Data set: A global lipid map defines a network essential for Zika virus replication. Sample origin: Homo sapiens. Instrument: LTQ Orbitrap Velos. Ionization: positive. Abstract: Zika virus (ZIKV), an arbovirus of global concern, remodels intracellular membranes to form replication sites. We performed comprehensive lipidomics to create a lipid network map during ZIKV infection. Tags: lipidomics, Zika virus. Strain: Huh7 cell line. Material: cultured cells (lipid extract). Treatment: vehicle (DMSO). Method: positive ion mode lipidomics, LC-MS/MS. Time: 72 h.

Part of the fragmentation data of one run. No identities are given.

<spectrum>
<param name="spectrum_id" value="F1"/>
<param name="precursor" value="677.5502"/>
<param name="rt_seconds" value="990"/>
<mz>184.0417 185.0446 186.0873 659.6273</mz>
<ab>1.000 0.379 0.175 0.121</ab>
</spectrum>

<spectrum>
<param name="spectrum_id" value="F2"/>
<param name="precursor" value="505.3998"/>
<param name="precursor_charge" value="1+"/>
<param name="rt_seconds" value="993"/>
<mz>174.1487 334.3841 357.3383 377.9127 394.1997 415.0834 446.3459 449.4283 460.2220 463.4472 468.9583 487.4834 488.3974 496.9802</mz>
<ab>0.309 0.164 0.172 0.187 0.241 0.486 0.227 0.268 0.282 0.299 0.169 1.000 0.662 0.206</ab>
</spectrum>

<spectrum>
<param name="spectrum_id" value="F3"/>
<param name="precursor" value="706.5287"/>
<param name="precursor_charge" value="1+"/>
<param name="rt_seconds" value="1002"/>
<mz>125.0000 184.0737 185.0772 186.0780</mz>
<ab>0.028 1.000 0.276 0.123</ab>
</spectrum>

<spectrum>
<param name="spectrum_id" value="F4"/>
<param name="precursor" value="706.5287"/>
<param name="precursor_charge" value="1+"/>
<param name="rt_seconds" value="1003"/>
<mz>184.0880 185.0735 186.0403</mz>
<ab>1.000 0.302 0.110</ab>
</spectrum>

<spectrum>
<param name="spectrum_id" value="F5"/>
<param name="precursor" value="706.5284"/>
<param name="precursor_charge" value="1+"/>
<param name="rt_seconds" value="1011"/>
<mz>124.9999 184.0737 185.0773 186.0781</mz>
<ab>0.028 1.000 0.274 0.114</ab>
</spectrum>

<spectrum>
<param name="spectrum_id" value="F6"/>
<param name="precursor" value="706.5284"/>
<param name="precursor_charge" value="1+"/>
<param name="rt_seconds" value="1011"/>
<mz>184.0466 185.0313 186.0485</mz>
<ab>1.000 0.362 0.142</ab>
</spectrum>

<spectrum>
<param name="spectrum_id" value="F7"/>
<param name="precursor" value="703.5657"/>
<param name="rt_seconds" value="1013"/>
<mz>184.0094 184.9917 186.0199 685.6120 686.5743</mz>
<ab>1.000 0.364 0.118 0.135 0.015</ab>
</spectrum>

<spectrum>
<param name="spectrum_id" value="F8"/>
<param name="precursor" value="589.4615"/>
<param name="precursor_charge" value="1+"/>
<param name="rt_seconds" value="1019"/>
<mz>163.0238 243.1638 245.2784 251.2651 253.0711 263.3028 265.2888 277.2447 311.2730 333.3370 339.3788 353.3662 531.4984 532.5602</mz>
<ab>0.054 0.052 0.033 0.055 0.035 0.032 0.062 0.038 0.032 0.055 0.454 0.138 1.000 0.044</ab>
</spectrum>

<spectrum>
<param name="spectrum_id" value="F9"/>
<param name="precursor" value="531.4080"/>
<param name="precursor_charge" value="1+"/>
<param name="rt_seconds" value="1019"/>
<mz>111.0975 122.9607 125.1310 167.1535 185.1773 255.2039 273.2482 291.2085 345.2834 346.4185 363.3596 513.4528</mz>
<ab>0.068 0.020 0.021 0.033 0.036 0.012 0.403 0.284 1.000 0.011 0.016 0.390</ab>
</spectrum>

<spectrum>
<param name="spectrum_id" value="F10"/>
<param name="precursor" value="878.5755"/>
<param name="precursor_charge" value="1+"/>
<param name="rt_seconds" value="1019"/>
<mz>283.2566 476.4795 502.3234 599.9683 602.3705 624.5944 635.4453 693.6649 695.8815 791.6142 818.6715 819.6412 860.4615 861.8875</mz>
<ab>0.246 0.336 0.187 0.382 0.177 0.165 0.237 0.174 0.176 0.282 0.697 0.928 1.000 0.624</ab>
</spectrum>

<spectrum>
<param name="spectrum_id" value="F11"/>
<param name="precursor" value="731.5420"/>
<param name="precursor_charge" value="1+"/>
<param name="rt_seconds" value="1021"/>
<mz>125.0001 184.0738 185.0774 186.0782</mz>
<ab>0.031 1.000 0.254 0.103</ab>
</spectrum>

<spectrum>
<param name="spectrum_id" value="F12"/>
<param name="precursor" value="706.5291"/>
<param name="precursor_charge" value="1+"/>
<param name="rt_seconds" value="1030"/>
<mz>125.0001 184.0737 185.0773 186.0780</mz>
<ab>0.028 1.000 0.270 0.121</ab>
</spectrum>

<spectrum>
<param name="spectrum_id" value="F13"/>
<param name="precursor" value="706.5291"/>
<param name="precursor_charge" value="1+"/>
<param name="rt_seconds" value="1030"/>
<mz>184.0790 185.0783 186.0593</mz>
<ab>1.000 0.325 0.141</ab>
</spectrum>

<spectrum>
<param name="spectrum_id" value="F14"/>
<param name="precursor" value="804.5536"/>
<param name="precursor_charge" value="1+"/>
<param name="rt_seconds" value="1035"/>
<mz>184.0125 476.4266 550.2409 619.5964 620.5204 621.6738 717.5707 743.5759 744.5644 745.5497 746.5024 768.6525</mz>
<ab>1.000 0.023 0.022 0.021 0.058 0.040 0.017 0.045 0.326 0.161 0.011 0.018</ab>
</spectrum>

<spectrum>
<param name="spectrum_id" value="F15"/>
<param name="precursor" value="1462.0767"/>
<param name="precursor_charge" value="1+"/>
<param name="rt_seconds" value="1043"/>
<mz>730.6296 731.6303 732.6097 733.3293 744.6011 745.6631 746.6166 816.7902 913.6265 914.7520 915.7303 1402.9410</mz>
<ab>0.619 1.000 0.512 0.024 0.072 0.140 0.065 0.016 0.029 0.057 0.033 0.064</ab>
</spectrum>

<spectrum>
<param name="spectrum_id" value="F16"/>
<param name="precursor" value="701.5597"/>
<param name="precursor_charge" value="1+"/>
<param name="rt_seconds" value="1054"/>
<mz>184.0184 184.6394 683.6252</mz>
<ab>1.000 0.110 0.101</ab>
</spectrum>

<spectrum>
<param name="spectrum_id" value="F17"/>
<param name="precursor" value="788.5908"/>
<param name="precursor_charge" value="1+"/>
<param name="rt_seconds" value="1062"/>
<mz>601.7186 602.6661 603.6282 604.4699 647.5710 729.4560 730.6407 731.3417</mz>
<ab>0.016 0.028 1.000 0.020 0.296 0.010 0.704 0.039</ab>
</spectrum>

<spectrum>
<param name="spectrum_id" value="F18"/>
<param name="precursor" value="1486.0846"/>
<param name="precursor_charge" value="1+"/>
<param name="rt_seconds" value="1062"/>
<mz>730.6249 731.4279 744.6144 756.5881 757.2621 770.6458 815.7656 841.8615 913.6716 939.1279 939.7640 1427.1495</mz>
<ab>0.962 0.030 0.138 1.000 0.059 0.151 0.013 0.018 0.064 0.011 0.049 0.057</ab>
</spectrum>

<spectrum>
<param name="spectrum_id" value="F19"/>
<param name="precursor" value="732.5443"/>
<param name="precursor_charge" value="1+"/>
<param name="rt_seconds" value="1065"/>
<mz>184.1025 185.0972 186.0824</mz>
<ab>1.000 0.265 0.103</ab>
</spectrum>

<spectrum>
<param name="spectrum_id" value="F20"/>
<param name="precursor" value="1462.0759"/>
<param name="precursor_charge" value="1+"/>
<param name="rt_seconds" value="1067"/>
<mz>730.6523 731.6476 732.6378 733.3871 744.6532 745.6603 746.7026 816.7224 913.7324 914.7736 915.7007 1402.3455 1403.2875</mz>
<ab>0.581 1.000 0.604 0.012 0.072 0.140 0.085 0.011 0.025 0.056 0.051 0.015 0.054</ab>
</spectrum>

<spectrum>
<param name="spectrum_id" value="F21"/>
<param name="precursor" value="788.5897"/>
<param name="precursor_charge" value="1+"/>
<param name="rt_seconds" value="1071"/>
<mz>603.5773 604.2491 647.5773 648.4445 730.6026</mz>
<ab>0.799 0.030 1.000 0.018 0.140</ab>
</spectrum>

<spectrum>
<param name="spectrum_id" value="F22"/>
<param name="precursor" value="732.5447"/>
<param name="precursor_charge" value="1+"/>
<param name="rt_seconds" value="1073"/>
<mz>184.0497 185.0282 186.0080</mz>
<ab>1.000 0.278 0.104</ab>
</spectrum>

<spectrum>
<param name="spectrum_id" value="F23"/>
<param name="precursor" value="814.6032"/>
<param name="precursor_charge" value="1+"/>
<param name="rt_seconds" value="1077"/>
<mz>342.4044 627.6763 628.6711 629.6455 630.6380 756.5982</mz>
<ab>0.013 0.115 0.197 1.000 0.017 0.245</ab>
</spectrum>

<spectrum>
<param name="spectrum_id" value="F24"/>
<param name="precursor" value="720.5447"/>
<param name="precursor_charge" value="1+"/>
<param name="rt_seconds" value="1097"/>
<mz>125.0001 184.0738 185.0774 186.0781</mz>
<ab>0.030 1.000 0.251 0.121</ab>
</spectrum>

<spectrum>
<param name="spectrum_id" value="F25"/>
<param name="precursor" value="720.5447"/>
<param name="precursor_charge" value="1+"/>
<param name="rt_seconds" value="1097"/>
<mz>184.0128 185.0083 186.0040 596.5308</mz>
<ab>1.000 0.306 0.116 0.022</ab>
</spectrum>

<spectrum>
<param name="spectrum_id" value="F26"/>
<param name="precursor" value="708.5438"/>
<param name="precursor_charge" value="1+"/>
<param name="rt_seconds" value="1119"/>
<mz>125.0000 184.0736 185.0772 186.0780</mz>
<ab>0.026 1.000 0.272 0.120</ab>
</spectrum>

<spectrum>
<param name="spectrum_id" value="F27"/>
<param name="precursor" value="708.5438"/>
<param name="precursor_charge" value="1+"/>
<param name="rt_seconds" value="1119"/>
<mz>184.0418 185.0351 186.0192</mz>
<ab>1.000 0.312 0.120</ab>
</spectrum>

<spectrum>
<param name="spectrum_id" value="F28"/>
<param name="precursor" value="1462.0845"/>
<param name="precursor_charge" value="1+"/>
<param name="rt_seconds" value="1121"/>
<mz>706.6135 707.3967 720.6180 756.6314 757.2756 770.6190 841.7607 889.6790 939.7319 1403.2338</mz>
<ab>0.930 0.018 0.135 1.000 0.033 0.165 0.016 0.048 0.051 0.060</ab>
</spectrum>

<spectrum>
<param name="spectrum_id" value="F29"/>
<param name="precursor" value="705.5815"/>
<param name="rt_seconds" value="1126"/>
<mz>125.0003 184.0735 185.0771 186.0778</mz>
<ab>0.015 1.000 0.262 0.108</ab>
</spectrum>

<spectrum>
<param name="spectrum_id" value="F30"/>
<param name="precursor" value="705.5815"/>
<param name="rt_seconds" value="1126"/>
<mz>184.0948 185.0894 186.0814 687.6436 688.7237</mz>
<ab>1.000 0.390 0.161 0.174 0.012</ab>
</spectrum>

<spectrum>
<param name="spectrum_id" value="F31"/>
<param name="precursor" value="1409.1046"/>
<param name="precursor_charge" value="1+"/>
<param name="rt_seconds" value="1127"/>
<mz>685.6393 702.3931 703.6360 704.7200 705.6874 706.6309 707.5905 717.7693 720.6533 886.8916 887.8411 889.6084 890.3779</mz>
<ab>0.018 0.011 0.514 0.076 0.065 0.671 0.021 0.035 0.081 0.026 0.049 1.000 0.056</ab>
</spectrum>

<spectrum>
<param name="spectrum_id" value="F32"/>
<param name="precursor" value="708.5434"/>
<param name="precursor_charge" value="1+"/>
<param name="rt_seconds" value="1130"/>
<mz>125.0000 184.0737 185.0773 186.0780</mz>
<ab>0.034 1.000 0.280 0.129</ab>
</spectrum>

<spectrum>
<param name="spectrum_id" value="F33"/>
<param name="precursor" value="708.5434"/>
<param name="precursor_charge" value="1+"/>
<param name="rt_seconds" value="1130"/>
<mz>184.0213 185.0384 186.0116</mz>
<ab>1.000 0.344 0.143</ab>
</spectrum>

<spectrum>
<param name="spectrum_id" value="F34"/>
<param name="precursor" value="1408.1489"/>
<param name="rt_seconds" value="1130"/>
<mz>685.7302 686.7899 687.7401 703.0103 703.6931 704.6831 705.6781 717.8525 718.7657 806.7386 886.7169 887.7532 888.8219 889.7537</mz>
<ab>0.017 0.033 0.018 0.048 0.583 1.000 0.687 0.038 0.040 0.016 0.317 0.866 0.615 0.017</ab>
</spectrum>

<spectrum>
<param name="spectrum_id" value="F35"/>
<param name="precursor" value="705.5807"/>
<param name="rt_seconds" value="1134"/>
<mz>125.0002 184.0735 185.0771 186.0779</mz>
<ab>0.017 1.000 0.277 0.119</ab>
</spectrum>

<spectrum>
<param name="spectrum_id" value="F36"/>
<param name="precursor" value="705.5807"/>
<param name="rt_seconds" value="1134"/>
<mz>184.0890 185.0658 186.0581 687.7167</mz>
<ab>1.000 0.310 0.121 0.156</ab>
</spectrum>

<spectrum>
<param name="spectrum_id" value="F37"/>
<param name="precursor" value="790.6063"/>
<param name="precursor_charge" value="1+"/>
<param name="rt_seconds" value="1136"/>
<mz>603.7148 604.7175 605.6147 610.8135 649.5778 732.6033 733.4780</mz>
<ab>0.018 0.023 0.153 0.033 0.153 1.000 0.036</ab>
</spectrum>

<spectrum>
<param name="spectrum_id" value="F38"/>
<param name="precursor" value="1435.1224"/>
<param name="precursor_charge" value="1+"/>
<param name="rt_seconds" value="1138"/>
<mz>685.7156 703.6221 717.7347 732.6285 733.7612 746.7605 835.8016 856.7341 886.8199 915.6879 916.4369 1376.0837</mz>
<ab>0.016 0.608 0.039 0.746 0.015 0.098 0.014 0.016 0.018 1.000 0.041 0.016</ab>
</spectrum>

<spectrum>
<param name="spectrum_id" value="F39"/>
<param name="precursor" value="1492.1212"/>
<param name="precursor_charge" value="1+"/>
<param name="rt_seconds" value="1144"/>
<mz>732.7018 733.6634 734.6354 746.7209 747.7264 748.7502 758.6663 759.6592 760.6216 772.6859 773.6888 774.6160 916.7479 1433.2872</mz>
<ab>0.587 0.869 0.421 0.089 0.165 0.085 0.672 1.000 0.560 0.098 0.164 0.078 0.059 0.091</ab>
</spectrum>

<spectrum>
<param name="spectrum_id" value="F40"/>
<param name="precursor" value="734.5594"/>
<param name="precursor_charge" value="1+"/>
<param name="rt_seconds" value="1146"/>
<mz>184.0617 185.0286 186.0278</mz>
<ab>1.000 0.286 0.103</ab>
</spectrum>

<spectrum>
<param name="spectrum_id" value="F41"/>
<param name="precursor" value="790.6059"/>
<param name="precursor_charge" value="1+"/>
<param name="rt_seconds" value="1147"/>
<mz>603.7896 604.7282 605.6687 606.7823 610.8771 649.6180 650.4987 651.4054 732.6108 733.6826 747.6298</mz>
<ab>0.017 0.041 0.333 0.011 0.013 0.855 0.020 0.011 1.000 0.015 0.014</ab>
</spectrum>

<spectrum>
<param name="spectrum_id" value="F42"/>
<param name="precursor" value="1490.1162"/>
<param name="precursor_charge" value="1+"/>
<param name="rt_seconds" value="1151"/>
<mz>731.6692 732.6536 733.6580 746.6388 758.6182 759.3578 772.6802 915.6482 941.6877 1431.2418</mz>
<ab>0.017 0.883 0.012 0.138 1.000 0.026 0.155 0.053 0.051 0.055</ab>
</spectrum>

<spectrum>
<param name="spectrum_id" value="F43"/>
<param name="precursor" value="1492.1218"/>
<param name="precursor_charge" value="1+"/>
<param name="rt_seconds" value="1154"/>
<mz>732.6660 733.7020 734.6607 746.7532 747.7194 748.7388 758.6865 759.6810 760.6649 772.6968 773.7626 774.7826 916.7687 1433.3116</mz>
<ab>0.566 0.954 0.571 0.070 0.161 0.071 0.604 1.000 0.560 0.115 0.176 0.075 0.060 0.066</ab>
</spectrum>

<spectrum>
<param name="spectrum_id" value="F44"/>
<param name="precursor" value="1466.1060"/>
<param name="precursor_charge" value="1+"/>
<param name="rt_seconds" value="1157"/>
<mz>732.6735 733.6699 734.6384 746.6500 747.6708 748.6831 915.7302 916.7482 917.7780 1406.2283 1407.2438</mz>
<ab>0.618 1.000 0.548 0.100 0.156 0.070 0.030 0.048 0.031 0.018 0.053</ab>
</spectrum>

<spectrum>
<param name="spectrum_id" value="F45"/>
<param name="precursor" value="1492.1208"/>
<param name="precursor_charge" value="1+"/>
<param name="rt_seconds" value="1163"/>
<mz>732.6313 733.6586 734.6174 746.7722 747.6766 748.7502 758.6458 759.6697 760.6737 772.7280 773.7297 774.7441 916.7273 1433.3777</mz>
<ab>0.538 0.937 0.398 0.057 0.116 0.074 0.509 1.000 0.505 0.093 0.122 0.077 0.047 0.091</ab>
</spectrum>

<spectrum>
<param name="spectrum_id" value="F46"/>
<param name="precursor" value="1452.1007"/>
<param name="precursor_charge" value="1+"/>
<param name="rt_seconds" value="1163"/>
<mz>720.6343 721.5466 732.6154 733.5222 734.6664 746.6301 805.7809 817.9246 903.7155 915.6676 1393.1866</mz>
<ab>0.916 0.020 1.000 0.022 0.130 0.130 0.014 0.011 0.052 0.067 0.046</ab>
</spectrum>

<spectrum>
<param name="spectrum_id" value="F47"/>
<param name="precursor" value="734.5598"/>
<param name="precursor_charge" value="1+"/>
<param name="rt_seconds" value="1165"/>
<mz>184.0765 185.0866 186.1167</mz>
<ab>1.000 0.256 0.109</ab>
</spectrum>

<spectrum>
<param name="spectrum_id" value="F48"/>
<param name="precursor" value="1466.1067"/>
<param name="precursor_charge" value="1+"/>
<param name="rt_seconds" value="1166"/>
<mz>732.6630 733.6500 734.6567 735.5873 746.6136 747.7186 748.6484 818.7424 819.7513 915.9565 916.8020 917.7786 1406.5338 1407.2867</mz>
<ab>0.634 1.000 0.569 0.010 0.098 0.147 0.077 0.012 0.012 0.031 0.054 0.056 0.014 0.047</ab>
</spectrum>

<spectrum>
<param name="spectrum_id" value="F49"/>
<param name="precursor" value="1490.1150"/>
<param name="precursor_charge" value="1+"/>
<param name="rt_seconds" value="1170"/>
<mz>732.6516 733.4087 746.6658 758.0801 758.7135 772.6911 817.8910 843.8590 915.6727 941.7415 1431.1686</mz>
<ab>0.924 0.024 0.126 0.070 1.000 0.157 0.011 0.012 0.066 0.050 0.058</ab>
</spectrum>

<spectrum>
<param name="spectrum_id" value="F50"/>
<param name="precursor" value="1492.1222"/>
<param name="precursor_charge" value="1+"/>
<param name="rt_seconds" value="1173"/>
<mz>732.6631 733.6816 734.6690 746.7584 747.7657 748.8127 758.6938 759.6551 760.6703 772.6210 773.7339 774.8260 943.8372 1433.2548</mz>
<ab>0.636 0.984 0.507 0.138 0.156 0.062 0.533 1.000 0.560 0.057 0.146 0.092 0.071 0.135</ab>
</spectrum>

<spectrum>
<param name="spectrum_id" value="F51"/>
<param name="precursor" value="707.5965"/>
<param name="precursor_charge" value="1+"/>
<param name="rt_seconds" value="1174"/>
<mz>125.0000 184.0736 185.0773 186.0779</mz>
<ab>0.030 1.000 0.267 0.113</ab>
</spectrum>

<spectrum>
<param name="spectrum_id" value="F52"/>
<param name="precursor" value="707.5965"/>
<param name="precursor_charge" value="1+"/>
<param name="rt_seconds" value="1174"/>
<mz>184.0781 185.0366 186.0587 689.7772</mz>
<ab>1.000 0.325 0.144 0.084</ab>
</spectrum>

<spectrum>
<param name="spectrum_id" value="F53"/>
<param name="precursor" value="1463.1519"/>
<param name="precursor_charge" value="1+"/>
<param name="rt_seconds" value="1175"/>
<mz>687.7736 705.6605 719.6720 758.0485 758.6861 759.3707 772.7231 861.8054 882.7772 888.8185 940.2999 941.7118 942.7861 1404.3444</mz>
<ab>0.014 0.619 0.050 0.050 1.000 0.044 0.088 0.018 0.012 0.019 0.014 0.966 0.021 0.016</ab>
</spectrum>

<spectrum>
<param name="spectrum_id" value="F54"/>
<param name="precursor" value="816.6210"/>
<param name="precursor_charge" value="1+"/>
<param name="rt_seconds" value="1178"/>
<mz>629.6794 630.6722 631.6685 632.4517 675.6663 758.6838 759.6809</mz>
<ab>0.028 0.055 0.428 0.012 0.328 1.000 0.028</ab>
</spectrum>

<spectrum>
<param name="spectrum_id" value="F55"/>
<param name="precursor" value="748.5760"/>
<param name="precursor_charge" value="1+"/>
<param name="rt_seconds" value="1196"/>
<mz>125.0000 184.0737 185.0772 186.0780</mz>
<ab>0.034 1.000 0.253 0.102</ab>
</spectrum>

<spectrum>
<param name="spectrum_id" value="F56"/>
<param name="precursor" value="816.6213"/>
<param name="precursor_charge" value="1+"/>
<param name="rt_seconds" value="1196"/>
<mz>184.0732 629.6629 630.8985 631.6732 632.3192 675.6251 676.5287 757.7996 758.6808</mz>
<ab>0.013 0.045 0.109 1.000 0.050 0.774 0.018 0.013 0.358</ab>
</spectrum>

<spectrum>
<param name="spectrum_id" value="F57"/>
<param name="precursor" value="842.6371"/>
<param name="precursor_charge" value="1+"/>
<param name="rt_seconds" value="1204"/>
<mz>655.7146 656.7496 657.7063 658.7203 701.6534 784.6987 785.6613</mz>
<ab>0.023 0.020 0.278 0.016 0.218 1.000 0.021</ab>
</spectrum>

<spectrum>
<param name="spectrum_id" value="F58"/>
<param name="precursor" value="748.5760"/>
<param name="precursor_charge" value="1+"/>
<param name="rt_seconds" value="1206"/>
<mz>125.0000 184.0737 185.0773 186.0780</mz>
<ab>0.032 1.000 0.246 0.109</ab>
</spectrum>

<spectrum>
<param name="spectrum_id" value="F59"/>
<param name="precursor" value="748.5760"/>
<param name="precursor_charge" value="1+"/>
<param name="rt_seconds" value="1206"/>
<mz>184.0623 185.0549 186.0510 364.2948 385.3502 624.7061 730.6385</mz>
<ab>1.000 0.278 0.092 0.185 0.064 0.051 0.043</ab>
</spectrum>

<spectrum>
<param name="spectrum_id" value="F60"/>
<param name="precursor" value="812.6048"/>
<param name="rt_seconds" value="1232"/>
<mz>184.0360 185.0152 186.0053 207.9822 605.6227 627.6131 714.6796 725.6077</mz>
<ab>1.000 0.179 0.038 0.043 0.045 0.109 0.033 0.044</ab>
</spectrum>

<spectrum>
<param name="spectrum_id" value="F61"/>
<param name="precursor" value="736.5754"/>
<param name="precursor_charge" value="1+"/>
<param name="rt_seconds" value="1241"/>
<mz>125.0000 184.0737 185.0773 186.0780</mz>
<ab>0.029 1.000 0.251 0.103</ab>
</spectrum>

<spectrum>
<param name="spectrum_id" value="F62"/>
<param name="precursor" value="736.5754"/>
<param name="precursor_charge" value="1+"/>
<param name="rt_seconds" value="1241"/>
<mz>184.0443 185.0336 186.1771 497.3897</mz>
<ab>1.000 0.277 0.107 0.014</ab>
</spectrum>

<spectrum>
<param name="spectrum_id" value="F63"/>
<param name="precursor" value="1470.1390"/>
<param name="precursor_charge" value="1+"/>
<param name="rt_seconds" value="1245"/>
<mz>734.6765 735.6807 736.6564 748.6823 749.6930 750.7697 820.7585 821.8322 917.7721 918.7332 919.8251 1410.2720 1411.2612</mz>
<ab>0.643 1.000 0.496 0.100 0.145 0.078 0.019 0.018 0.024 0.038 0.049 0.018 0.057</ab>
</spectrum>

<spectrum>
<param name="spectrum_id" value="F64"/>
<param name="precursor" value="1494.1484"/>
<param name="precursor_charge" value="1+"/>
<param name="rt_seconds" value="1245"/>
<mz>734.6506 735.4318 748.6581 760.6317 761.4102 774.6644 845.7911 917.6533 943.6876 1435.2543</mz>
<ab>0.902 0.038 0.128 1.000 0.022 0.151 0.014 0.050 0.056 0.061</ab>
</spectrum>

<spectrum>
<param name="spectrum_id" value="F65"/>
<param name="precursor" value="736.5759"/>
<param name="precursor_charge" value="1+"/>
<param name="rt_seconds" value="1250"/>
<mz>125.0001 184.0737 185.0772 186.0780</mz>
<ab>0.032 1.000 0.251 0.106</ab>
</spectrum>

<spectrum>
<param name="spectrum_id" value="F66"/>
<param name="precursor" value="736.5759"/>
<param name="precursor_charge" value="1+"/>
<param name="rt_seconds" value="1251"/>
<mz>184.0672 185.0308 186.0555 497.5727</mz>
<ab>1.000 0.251 0.125 0.012</ab>
</spectrum>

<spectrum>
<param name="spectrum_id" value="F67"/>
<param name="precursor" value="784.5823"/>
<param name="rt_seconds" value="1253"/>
<mz>125.0005 146.9821 184.0737 578.5239 579.5254 599.5006 600.5056 601.5090 724.4968 725.5021 784.5775</mz>
<ab>0.013 0.161 1.000 0.013 0.051 0.022 0.035 0.146 0.017 0.113 0.105</ab>
</spectrum>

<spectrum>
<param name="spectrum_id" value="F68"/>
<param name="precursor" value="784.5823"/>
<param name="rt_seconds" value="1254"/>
<mz>184.0116 578.6692 599.7534 600.6058 601.5917 723.7114 724.6165 725.5740 726.4496</mz>
<ab>0.116 0.011 0.025 0.182 0.081 0.106 1.000 0.503 0.012</ab>
</spectrum>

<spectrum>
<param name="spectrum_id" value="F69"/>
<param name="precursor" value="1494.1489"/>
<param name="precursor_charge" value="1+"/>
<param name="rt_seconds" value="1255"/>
<mz>732.8752 734.6411 735.4270 748.6294 760.6758 761.6757 762.7373 774.6859 819.8414 917.7509 943.7305 944.6920 945.7848 1435.1737</mz>
<ab>0.030 0.877 0.033 0.104 1.000 0.032 0.032 0.131 0.012 0.043 0.070 0.034 0.029 0.040</ab>
</spectrum>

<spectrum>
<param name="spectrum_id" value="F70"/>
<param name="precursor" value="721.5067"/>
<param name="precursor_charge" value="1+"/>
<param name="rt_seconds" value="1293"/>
<mz>283.2992 448.2852 521.7738 552.5459 566.8413 577.7325 578.6908 579.6027 580.7023 581.5503 596.7873 675.4380 686.8914</mz>
<ab>0.125 0.016 0.075 0.029 0.028 0.026 0.310 0.236 1.000 0.109 0.035 0.021 0.032</ab>
</spectrum>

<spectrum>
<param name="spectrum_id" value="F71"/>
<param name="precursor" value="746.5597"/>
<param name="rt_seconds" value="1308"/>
<mz>184.0379 185.0435 603.6198 604.7258 605.6614 728.7803</mz>
<ab>0.187 0.030 0.092 0.160 1.000 0.013</ab>
</spectrum>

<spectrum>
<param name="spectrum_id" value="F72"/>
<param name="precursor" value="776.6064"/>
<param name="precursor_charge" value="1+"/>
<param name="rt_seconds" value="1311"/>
<mz>184.0223 185.0187 185.9634 385.3044 392.3055 393.1283 651.6500 652.6212 758.6279</mz>
<ab>1.000 0.203 0.058 0.137 0.390 0.014 0.043 0.049 0.088</ab>
</spectrum>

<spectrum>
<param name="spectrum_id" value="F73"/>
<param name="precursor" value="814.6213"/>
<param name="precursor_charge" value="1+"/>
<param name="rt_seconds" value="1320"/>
<mz>184.0604 185.0681 186.0342 525.5487 629.6433 754.6511 756.7077 771.6627 796.7927 797.8418</mz>
<ab>1.000 0.195 0.026 0.010 0.163 0.012 0.010 0.016 0.034 0.018</ab>
</spectrum>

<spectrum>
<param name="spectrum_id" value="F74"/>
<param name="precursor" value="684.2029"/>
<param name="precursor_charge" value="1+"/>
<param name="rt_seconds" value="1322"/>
<mz>149.0451 221.0848 223.0642 225.0432 239.0955 266.9995 281.0516 285.0103 299.0623 341.0185 355.0705 359.0291 400.9853 429.0897</mz>
<ab>0.360 0.486 0.067 0.365 0.162 0.070 0.177 0.276 0.159 1.000 0.640 0.971 0.177 0.306</ab>
</spectrum>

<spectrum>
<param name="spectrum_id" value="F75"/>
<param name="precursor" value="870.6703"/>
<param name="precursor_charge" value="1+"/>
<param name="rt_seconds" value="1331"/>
<mz>97.8770 136.0862 188.0856 199.8877 246.0852 251.0076 339.7770 528.3444 564.4927 640.3723 658.0046 775.7309 824.6168</mz>
<ab>0.769 0.707 0.694 0.677 0.586 0.589 0.708 1.000 0.723 0.830 0.886 0.731 0.889</ab>
</spectrum>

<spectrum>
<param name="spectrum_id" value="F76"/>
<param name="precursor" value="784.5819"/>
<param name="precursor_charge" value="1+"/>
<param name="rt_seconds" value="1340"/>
<mz>579.6381 601.6209 642.6782 643.6793 725.5970 726.4104</mz>
<ab>0.019 0.157 0.017 0.100 1.000 0.035</ab>
</spectrum>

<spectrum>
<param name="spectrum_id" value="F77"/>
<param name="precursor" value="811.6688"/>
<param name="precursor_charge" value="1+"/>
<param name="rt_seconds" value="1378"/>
<mz>184.0895 627.7822 669.7927 670.6927 687.8019 750.7248 751.7057 752.6891 793.7728</mz>
<ab>1.000 0.015 0.011 0.034 0.010 0.018 0.188 0.081 0.183</ab>
</spectrum>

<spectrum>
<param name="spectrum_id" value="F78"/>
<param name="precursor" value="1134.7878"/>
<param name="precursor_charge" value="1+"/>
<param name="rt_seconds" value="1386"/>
<mz>309.2984 575.8862 605.7594 630.6456 647.6829 648.6592 769.6938 792.5998 930.7847 969.9260 971.9035 972.9124 977.7937 1117.0231</mz>
<ab>0.315 0.328 0.417 1.000 0.246 0.597 0.274 0.729 0.396 0.614 0.531 0.984 0.406 0.324</ab>
</spectrum>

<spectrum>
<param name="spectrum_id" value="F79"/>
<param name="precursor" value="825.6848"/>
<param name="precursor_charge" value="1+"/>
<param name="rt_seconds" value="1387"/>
<mz>184.0816 641.6888 642.7832 683.7779 684.7145 685.5502 764.7836 765.6717 766.6854 767.6958 783.6364 796.1597 807.7990 808.6545</mz>
<ab>1.000 0.040 0.024 0.051 0.214 0.023 0.023 0.241 0.151 0.012 0.036 0.010 0.220 0.010</ab>
</spectrum>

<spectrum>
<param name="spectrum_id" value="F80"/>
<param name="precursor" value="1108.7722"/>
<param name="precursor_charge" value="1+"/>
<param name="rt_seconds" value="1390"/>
<mz>300.2195 459.2096 487.7391 522.2571 604.6566 845.9056 895.9592 914.8581 916.0257 990.9471 1049.6317 1054.7987 1075.0771 1091.0603</mz>
<ab>0.198 0.298 0.273 0.383 0.349 0.365 0.228 0.407 0.230 0.187 0.182 0.191 0.432 1.000</ab>
</spectrum>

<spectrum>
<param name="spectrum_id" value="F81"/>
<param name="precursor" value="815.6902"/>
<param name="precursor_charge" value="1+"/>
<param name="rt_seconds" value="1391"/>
<mz>184.0615 185.0268 186.0147 630.6635 631.7345 796.7809 797.7741 798.6699</mz>
<ab>1.000 0.178 0.040 0.020 0.011 0.098 0.071 0.010</ab>
</spectrum>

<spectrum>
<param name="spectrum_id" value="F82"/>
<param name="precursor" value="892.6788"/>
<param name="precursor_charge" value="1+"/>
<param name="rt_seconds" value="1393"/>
<mz>184.0014 504.4474 610.6592 628.5921 707.7374 708.5405 805.7545 810.8389 832.6967 833.7609 834.7610 842.7906 856.7964 874.5473</mz>
<ab>1.000 0.023 0.013 0.033 0.031 0.013 0.019 0.011 0.017 0.031 0.093 0.012 0.025 0.012</ab>
</spectrum>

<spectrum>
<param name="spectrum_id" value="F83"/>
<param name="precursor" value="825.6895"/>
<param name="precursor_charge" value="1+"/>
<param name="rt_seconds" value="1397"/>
<mz>184.0600 185.0205 641.8110 683.7612 684.7197 765.0456 765.7495 766.6702 796.2316 807.0447 807.7987</mz>
<ab>1.000 0.035 0.012 0.071 0.359 0.012 0.073 0.073 0.011 0.010 0.114</ab>
</spectrum>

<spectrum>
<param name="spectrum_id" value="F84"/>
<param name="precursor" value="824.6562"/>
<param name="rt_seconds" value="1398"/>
<mz>184.0021 538.5563 641.6463 682.7842 683.6829 684.4088 763.7672 764.6806 765.6519 780.5023</mz>
<ab>0.522 0.012 0.014 0.037 1.000 0.028 0.018 0.221 0.123 0.022</ab>
</spectrum>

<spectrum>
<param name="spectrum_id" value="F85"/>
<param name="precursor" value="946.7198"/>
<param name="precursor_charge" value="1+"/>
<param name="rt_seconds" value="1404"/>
<mz>264.3217 604.8582 806.3785 860.0950 867.7674 886.8700 887.7729 888.8483 889.4804 910.8429 918.0151 927.9415 928.8953 929.7650</mz>
<ab>0.072 0.237 0.336 0.078 0.108 0.132 0.164 0.652 0.134 0.316 0.182 0.230 1.000 0.589</ab>
</spectrum>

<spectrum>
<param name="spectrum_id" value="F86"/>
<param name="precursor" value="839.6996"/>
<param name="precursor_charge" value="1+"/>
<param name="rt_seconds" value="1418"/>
<mz>184.0106 654.6417 655.6935 656.6914 762.6840 778.9064 779.6810 780.6754 792.6423 821.7927</mz>
<ab>1.000 0.018 0.016 0.015 0.017 0.030 0.176 0.084 0.013 0.283</ab>
</spectrum>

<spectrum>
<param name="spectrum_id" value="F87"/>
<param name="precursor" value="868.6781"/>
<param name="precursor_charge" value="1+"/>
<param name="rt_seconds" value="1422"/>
<mz>184.0066 184.8564 632.7314 683.7166 809.7808 810.8518 851.9827</mz>
<ab>1.000 0.015 0.019 0.035 0.023 0.222 0.015</ab>
</spectrum>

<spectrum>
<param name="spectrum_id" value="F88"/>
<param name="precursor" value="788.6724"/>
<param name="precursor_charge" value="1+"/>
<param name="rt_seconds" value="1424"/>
<mz>184.0704 185.0776 186.0559 604.6958 770.7928 771.7847</mz>
<ab>1.000 0.218 0.079 0.017 0.054 0.130</ab>
</spectrum>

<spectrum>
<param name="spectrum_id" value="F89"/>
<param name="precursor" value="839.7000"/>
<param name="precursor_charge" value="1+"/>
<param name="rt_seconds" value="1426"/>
<mz>184.0647 654.6258 655.7562 698.5728 762.7366 778.7311 779.7280 780.7090 791.6308 792.6888 810.3862 820.8587 821.8027</mz>
<ab>1.000 0.051 0.022 0.012 0.030 0.041 0.208 0.073 0.012 0.051 0.018 0.012 0.263</ab>
</spectrum>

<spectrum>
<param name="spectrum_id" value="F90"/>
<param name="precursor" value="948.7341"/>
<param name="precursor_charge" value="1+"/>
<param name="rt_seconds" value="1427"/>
<mz>624.8563 634.0980 710.5471 765.7897 809.8491 880.8431 888.8466 890.7745 898.7954 912.8597 915.8051 918.8311 931.5187 948.7369</mz>
<ab>0.098 0.041 0.045 0.027 0.033 0.036 0.070 0.682 0.075 0.038 0.035 0.074 0.036 1.000</ab>
</spectrum>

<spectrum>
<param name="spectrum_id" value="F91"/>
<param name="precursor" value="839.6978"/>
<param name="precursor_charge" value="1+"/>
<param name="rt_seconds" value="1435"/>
<mz>125.0001 146.9821 184.0737 633.6398 634.6415 654.6169 655.6210 656.6243 779.6131 780.6176</mz>
<ab>0.042 0.089 1.000 0.019 0.013 0.038 0.246 0.148 0.089 0.072</ab>
</spectrum>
